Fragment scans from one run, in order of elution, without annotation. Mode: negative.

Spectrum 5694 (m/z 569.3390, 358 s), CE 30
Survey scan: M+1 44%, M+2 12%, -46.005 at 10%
157.175 ... 4
391.236 ... 100
392.237 ... 13

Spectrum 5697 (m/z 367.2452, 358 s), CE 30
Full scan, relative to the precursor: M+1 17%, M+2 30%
51.066 ... 74
68.217 ... 87
76.415 ... 82
256.008 ... 100

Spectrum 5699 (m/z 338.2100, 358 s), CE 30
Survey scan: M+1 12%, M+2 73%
60.929 ... 2
96.960 ... 10
195.238 ... 3
338.210 ... 100

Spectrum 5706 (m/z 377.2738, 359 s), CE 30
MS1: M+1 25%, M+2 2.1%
63.263 ... 99
63.514 ... 90
64.417 ... 84
71.473 ... 100
78.207 ... 97
102.194 ... 93
139.892 ... 91
172.268 ... 98
185.897 ... 100

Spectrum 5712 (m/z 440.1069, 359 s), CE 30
152.194 ... 24
269.035 ... 100
270.036 ... 49
271.034 ... 42

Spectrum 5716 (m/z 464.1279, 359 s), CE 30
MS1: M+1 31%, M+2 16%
61.989 ... 100
405.233 ... 4

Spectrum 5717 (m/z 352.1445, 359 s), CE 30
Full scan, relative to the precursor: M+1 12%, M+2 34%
104.964 ... 82
107.134 ... 84
146.851 ... 94
160.123 ... 100
339.802 ... 99

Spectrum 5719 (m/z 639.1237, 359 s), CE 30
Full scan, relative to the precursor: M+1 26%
117.885 ... 42
203.104 ... 42
373.044 ... 48
405.227 ... 72
413.061 ... 63
419.199 ... 50
433.069 ... 88
469.213 ... 100
470.216 ... 50
506.327 ... 62

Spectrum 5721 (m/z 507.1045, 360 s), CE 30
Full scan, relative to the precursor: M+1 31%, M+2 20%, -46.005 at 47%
329.003 ... 5
347.012 ... 5
461.099 ... 100
462.101 ... 15

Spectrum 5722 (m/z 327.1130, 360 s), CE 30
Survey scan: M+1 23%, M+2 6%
68.531 ... 81
69.859 ... 92
73.510 ... 91
129.530 ... 92
216.547 ... 100

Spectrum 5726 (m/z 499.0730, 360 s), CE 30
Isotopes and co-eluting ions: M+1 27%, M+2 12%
61.989 ... 32
116.929 ... 49
231.015 ... 25
303.235 ... 39
439.021 ... 39
461.101 ... 78
462.102 ... 93
463.098 ... 100
464.100 ... 61
472.020 ... 53

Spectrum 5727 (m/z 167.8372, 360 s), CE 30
46.593 ... 6
54.560 ... 7
55.739 ... 6
64.364 ... 7
77.145 ... 6
132.868 ... 100
167.838 ... 27

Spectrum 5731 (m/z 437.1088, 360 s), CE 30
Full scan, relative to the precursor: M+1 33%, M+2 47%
116.929 ... 5
269.035 ... 100
270.038 ... 10
401.133 ... 6

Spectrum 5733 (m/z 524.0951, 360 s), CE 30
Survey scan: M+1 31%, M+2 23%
61.989 ... 100
105.015 ... 4
152.996 ... 22
295.266 ... 8
391.235 ... 56
392.237 ... 18
437.267 ... 5
469.219 ... 5

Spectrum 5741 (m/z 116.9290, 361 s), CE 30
99.926 ... 2
116.929 ... 100

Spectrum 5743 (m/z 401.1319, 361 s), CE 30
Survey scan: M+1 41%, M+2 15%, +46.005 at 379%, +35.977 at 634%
251.024 ... 6
269.035 ... 100
270.035 ... 8

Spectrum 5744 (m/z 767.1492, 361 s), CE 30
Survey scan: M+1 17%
255.234 ... 29
283.267 ... 72
303.235 ... 100
304.237 ... 24
501.075 ... 27
503.059 ... 52
521.080 ... 51
541.089 ... 42
599.047 ... 53
713.133 ... 45

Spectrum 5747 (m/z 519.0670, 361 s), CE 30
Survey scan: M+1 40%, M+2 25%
116.929 ... 42
199.154 ... 40
348.012 ... 91
349.012 ... 100

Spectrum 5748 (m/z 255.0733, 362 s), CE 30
106.077 ... 100
227.890 ... 99

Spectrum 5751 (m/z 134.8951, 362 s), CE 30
134.048 ... 1
134.868 ... 5
134.895 ... 100
134.917 ... 1
134.922 ... 1
134.940 ... 1

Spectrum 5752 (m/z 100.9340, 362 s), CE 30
59.014 ... 1
73.030 ... 2
100.934 ... 100

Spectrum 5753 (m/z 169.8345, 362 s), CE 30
113.956 ... 6
125.025 ... 23
132.868 ... 27
134.866 ... 100
169.835 ... 35

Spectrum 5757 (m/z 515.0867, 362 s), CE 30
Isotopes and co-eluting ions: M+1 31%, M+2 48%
112.987 ... 5
347.012 ... 100
348.012 ... 12
383.123 ... 6
461.100 ... 23
462.101 ... 4
469.216 ... 9

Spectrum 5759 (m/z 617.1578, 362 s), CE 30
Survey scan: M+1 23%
81.915 ... 82
108.541 ... 93
527.298 ... 100

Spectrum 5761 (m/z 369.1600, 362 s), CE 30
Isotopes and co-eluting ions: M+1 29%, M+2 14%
168.990 ... 62
323.155 ... 25
323.334 ... 100

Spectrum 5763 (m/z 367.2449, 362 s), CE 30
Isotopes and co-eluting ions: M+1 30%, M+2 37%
88.887 ... 98
92.044 ... 91
122.458 ... 96
167.718 ... 92
194.617 ... 100

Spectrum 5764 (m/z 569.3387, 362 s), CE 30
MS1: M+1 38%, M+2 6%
267.234 ... 4
391.235 ... 100
392.238 ... 13

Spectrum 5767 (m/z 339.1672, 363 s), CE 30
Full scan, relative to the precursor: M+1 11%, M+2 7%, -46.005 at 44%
57.401 ... 11
66.290 ... 11
74.191 ... 11
201.647 ... 10
275.153 ... 40
293.161 ... 100

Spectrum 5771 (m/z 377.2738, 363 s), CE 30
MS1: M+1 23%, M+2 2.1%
82.093 ... 67
99.968 ... 74
116.930 ... 100
227.214 ... 66

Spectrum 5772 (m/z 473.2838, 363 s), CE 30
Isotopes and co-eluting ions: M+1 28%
52.588 ... 4
61.989 ... 1
473.284 ... 100

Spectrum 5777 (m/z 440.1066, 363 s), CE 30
267.789 ... 24
269.035 ... 100
270.035 ... 33
271.033 ... 52

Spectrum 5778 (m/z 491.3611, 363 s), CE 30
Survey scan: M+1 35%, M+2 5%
173.038 ... 4
433.265 ... 100
434.269 ... 14
459.536 ... 4

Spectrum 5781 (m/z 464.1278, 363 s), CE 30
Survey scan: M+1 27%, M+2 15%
61.989 ... 100
405.234 ... 8

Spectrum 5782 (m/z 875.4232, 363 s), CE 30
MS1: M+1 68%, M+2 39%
473.284 ... 100
474.287 ... 11

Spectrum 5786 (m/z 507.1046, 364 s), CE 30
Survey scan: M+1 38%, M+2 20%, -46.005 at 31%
329.000 ... 6
347.011 ... 4
461.100 ... 100
462.100 ... 13

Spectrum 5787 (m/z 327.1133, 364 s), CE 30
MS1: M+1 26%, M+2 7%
50.511 ... 75
62.233 ... 76
66.943 ... 78
79.501 ... 76
82.166 ... 100
130.813 ... 81
147.796 ... 85
160.212 ... 74
212.388 ... 75
229.473 ... 83

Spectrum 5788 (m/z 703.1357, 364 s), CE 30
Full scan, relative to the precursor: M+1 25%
152.997 ... 100
255.235 ... 83
267.234 ... 83
278.211 ... 61
281.248 ... 72
283.266 ... 66
310.114 ... 47
377.042 ... 55
477.075 ... 80
497.079 ... 94

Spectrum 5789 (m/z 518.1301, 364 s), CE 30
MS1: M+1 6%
102.884 ... 33
210.113 ... 32
250.290 ... 38
348.013 ... 100

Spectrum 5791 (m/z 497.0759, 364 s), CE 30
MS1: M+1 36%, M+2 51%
94.981 ... 4
461.099 ... 100
462.098 ... 11

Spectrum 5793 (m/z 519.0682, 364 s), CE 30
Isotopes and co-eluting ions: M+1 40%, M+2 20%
55.060 ... 67
116.930 ... 77
122.986 ... 78
349.016 ... 100
414.864 ... 78

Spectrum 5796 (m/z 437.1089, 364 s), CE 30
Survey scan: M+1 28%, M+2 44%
152.996 ... 4
269.035 ... 100
270.036 ... 8
401.135 ... 6

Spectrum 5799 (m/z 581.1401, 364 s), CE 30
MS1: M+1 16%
116.929 ... 100
117.658 ... 57
129.741 ... 51
141.384 ... 55
157.138 ... 48
279.234 ... 82

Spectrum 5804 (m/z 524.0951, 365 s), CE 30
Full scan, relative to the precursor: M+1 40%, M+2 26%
61.989 ... 100
76.111 ... 5
152.997 ... 11
156.875 ... 5
282.147 ... 5
295.265 ... 12
389.969 ... 5
391.236 ... 66
392.239 ... 25

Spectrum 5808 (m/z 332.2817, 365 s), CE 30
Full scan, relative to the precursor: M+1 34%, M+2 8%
57.093 ... 100
57.441 ... 94
87.101 ... 98
125.409 ... 89
150.290 ... 92

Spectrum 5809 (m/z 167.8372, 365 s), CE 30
77.124 ... 6
105.388 ... 6
121.463 ... 7
121.679 ... 6
132.868 ... 100
167.838 ... 30

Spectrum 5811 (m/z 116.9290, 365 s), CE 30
99.926 ... 2
116.929 ... 100

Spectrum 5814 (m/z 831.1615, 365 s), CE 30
168.044 ... 25
279.234 ... 50
280.238 ... 7
281.250 ... 53
282.253 ... 6
283.265 ... 21
771.641 ... 100

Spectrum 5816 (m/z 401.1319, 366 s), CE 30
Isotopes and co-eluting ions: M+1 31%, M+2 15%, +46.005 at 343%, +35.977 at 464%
251.024 ... 5
269.035 ... 100
270.035 ... 8

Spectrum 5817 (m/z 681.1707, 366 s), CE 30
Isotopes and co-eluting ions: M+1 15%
77.327 ... 77
116.975 ... 84
124.218 ... 89
275.385 ... 79
417.070 ... 100

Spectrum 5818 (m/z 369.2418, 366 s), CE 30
63.916 ... 38
151.044 ... 45
168.990 ... 100
323.334 ... 81

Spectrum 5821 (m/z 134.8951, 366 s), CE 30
134.048 ... 1
134.866 ... 4
134.895 ... 100
134.917 ... 1
134.922 ... 1
134.940 ... 1

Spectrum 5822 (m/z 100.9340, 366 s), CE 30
73.030 ... 1
100.934 ... 100

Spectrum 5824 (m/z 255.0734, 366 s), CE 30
193.884 ... 90
199.932 ... 89
237.884 ... 100

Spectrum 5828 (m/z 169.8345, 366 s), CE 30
125.025 ... 27
132.868 ... 35
134.866 ... 100
169.835 ... 47

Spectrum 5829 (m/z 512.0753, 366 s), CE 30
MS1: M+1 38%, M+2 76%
129.546 ... 11
134.329 ... 13
134.895 ... 100
169.602 ... 13
173.443 ... 13
283.173 ... 13
316.808 ... 12
366.546 ... 12

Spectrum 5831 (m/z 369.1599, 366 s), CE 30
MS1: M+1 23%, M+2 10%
79.091 ... 9
118.993 ... 10
168.990 ... 68
323.155 ... 28
323.334 ... 100
330.204 ... 9

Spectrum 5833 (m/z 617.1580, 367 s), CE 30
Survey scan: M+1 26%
96.209 ... 68
137.914 ... 83
219.556 ... 94
253.003 ... 74
347.129 ... 100

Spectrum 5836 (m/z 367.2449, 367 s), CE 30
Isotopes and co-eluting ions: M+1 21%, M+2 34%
65.050 ... 100
86.003 ... 84

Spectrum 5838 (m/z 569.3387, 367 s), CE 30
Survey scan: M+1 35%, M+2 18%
391.236 ... 100
392.238 ... 13
523.332 ... 5

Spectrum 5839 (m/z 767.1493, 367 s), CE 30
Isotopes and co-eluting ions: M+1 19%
279.233 ... 33
283.266 ... 62
303.233 ... 100
421.048 ... 24
441.057 ... 34
503.054 ... 59
521.079 ... 28
541.083 ... 25
599.046 ... 56
713.129 ... 38

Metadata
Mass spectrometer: Thermo Orbitrap Exploris 120
Study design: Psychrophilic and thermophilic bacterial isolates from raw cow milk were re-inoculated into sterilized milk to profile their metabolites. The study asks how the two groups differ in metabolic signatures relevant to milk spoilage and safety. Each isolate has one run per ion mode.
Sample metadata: strain: isolate DR1; method: negative ion mode; group: thermophile; treatment: thermophilic isolate inoculated, 55 C for 48 hours; material: sterilized milk culture
Data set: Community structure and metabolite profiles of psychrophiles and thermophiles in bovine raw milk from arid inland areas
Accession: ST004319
